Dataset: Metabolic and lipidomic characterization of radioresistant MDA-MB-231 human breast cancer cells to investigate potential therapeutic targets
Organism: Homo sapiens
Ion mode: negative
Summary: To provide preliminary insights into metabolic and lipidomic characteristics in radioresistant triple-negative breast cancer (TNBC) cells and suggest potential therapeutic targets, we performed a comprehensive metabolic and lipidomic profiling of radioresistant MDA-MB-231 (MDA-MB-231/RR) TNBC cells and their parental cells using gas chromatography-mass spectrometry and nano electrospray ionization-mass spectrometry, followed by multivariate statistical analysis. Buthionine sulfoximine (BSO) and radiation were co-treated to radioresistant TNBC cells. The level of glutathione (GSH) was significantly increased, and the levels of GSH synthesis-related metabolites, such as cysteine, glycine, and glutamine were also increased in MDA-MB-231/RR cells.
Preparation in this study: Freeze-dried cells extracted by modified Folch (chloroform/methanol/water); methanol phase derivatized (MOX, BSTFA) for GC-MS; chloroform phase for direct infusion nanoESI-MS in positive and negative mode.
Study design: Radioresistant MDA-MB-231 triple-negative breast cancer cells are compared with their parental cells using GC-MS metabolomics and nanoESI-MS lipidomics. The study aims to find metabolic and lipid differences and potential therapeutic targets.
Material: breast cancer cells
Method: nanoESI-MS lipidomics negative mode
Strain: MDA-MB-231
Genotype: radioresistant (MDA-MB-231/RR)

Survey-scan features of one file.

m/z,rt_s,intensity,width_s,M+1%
1041.5,81,3.3e3,5,-
833.0,81,3.2e3,5,-
745.6,81,3.0e3,4,-
631.3,81,2.9e3,3,-
539.3,81,5.9e3,2,-
588.2,81,5.2e3,6,-
631.8,81,4.2e3,8,-
589.0,81,3.6e3,10,-
888.6,81,3.2e3,6,-
835.6,81,4.1e3,5,-
722.6,81,3.3e3,3,-
590.9,81,3.2e3,6,-
557.0,81,5.6e3,4,-
809.2,81,5.2e3,6,-
511.2,81,4.3e3,6,-
774.5,81,3.3e3,7,-
716.5,81,2.8e3,8,56
776.0,81,2.7e3,2,70
576.0,81,4.8e3,7,-
719.6,81,4.3e3,4,-
552.0,81,3.5e3,7,-
666.2,81,3.1e3,6,-
567.1,81,5.4e3,12,-
1068.5,81,3.4e3,13,-
614.8,81,3.1e3,2,-
751.5,81,2.8e3,7,-
611.9,81,7.1e3,12,-
559.9,81,5.4e3,11,-
558.1,81,4.2e3,2,-
722.5,81,4.0e3,2,-
776.6,81,3.2e3,8,-
744.6,81,3.0e3,5,-
555.2,81,2.8e3,5,-
641.2,81,2.8e3,8,-
1061.7,81,2.8e3,2,-
611.7,81,6.4e3,13,-
616.1,81,5.8e3,8,-
748.3,81,4.3e3,3,-
1088.3,81,3.0e3,10,-
592.2,82,5.3e3,12,-
510.9,82,5.0e3,4,-
719.8,82,2.8e3,2,-
1066.5,82,4.1e3,2,-
790.8,82,3.7e3,1,-
666.3,82,3.3e3,1,-
634.9,82,3.2e3,2,-
636.9,82,2.8e3,11,-
844.4,82,2.8e3,10,-
592.7,82,2.8e3,3,-
816.6,82,2.7e3,2,68
808.5,82,6.4e3,4,-
785.2,82,6.3e3,2,-
886.5,82,6.1e3,4,-
606.4,82,3.4e3,1,-
774.6,82,3.3e3,3,-
630.7,82,3.3e3,1,-
1012.4,82,3.1e3,4,-
767.6,82,3.1e3,1,-
883.5,82,2.8e3,8,-
807.1,82,6.7e3,6,-
1064.9,82,3.6e3,9,-
577.5,82,3.5e3,1,-
1088.1,82,3.1e3,28,-
1067.6,82,3.7e3,12,-
624.4,82,2.7e3,1,-
510.0,82,2.7e3,9,-
560.2,82,4.7e3,1,-
597.4,82,3.5e3,15,-
539.0,82,6.5e3,10,-
587.8,82,6.1e3,1,-
718.5,82,5.7e3,4,-
606.6,82,5.1e3,3,-
1014.5,82,3.0e3,7,-
1038.9,82,2.8e3,8,-
693.5,82,2.7e3,4,-
886.6,83,6.5e3,4,-
887.5,83,6.0e3,2,-
593.7,83,5.0e3,2,-
1040.4,83,4.2e3,4,-
597.4,83,4.1e3,7,-
761.9,83,4.0e3,3,-
634.7,83,3.3e3,14,-
618.1,83,3.2e3,13,-
749.5,83,2.9e3,6,-
818.5,83,6.3e3,5,-
538.3,83,5.8e3,6,-
558.3,83,5.3e3,3,-
595.2,83,4.9e3,6,-
750.5,83,4.6e3,7,-
551.1,83,3.7e3,4,-
579.0,83,3.6e3,12,-
831.5,83,3.6e3,6,-
792.6,83,2.8e3,3,-
536.0,83,7.1e3,7,-
607.1,83,6.9e3,2,-
590.2,83,5.6e3,8,-
539.4,83,5.6e3,2,-
1063.4,83,3.6e3,2,-
533.1,83,3.5e3,6,-
861.2,83,3.1e3,3,-
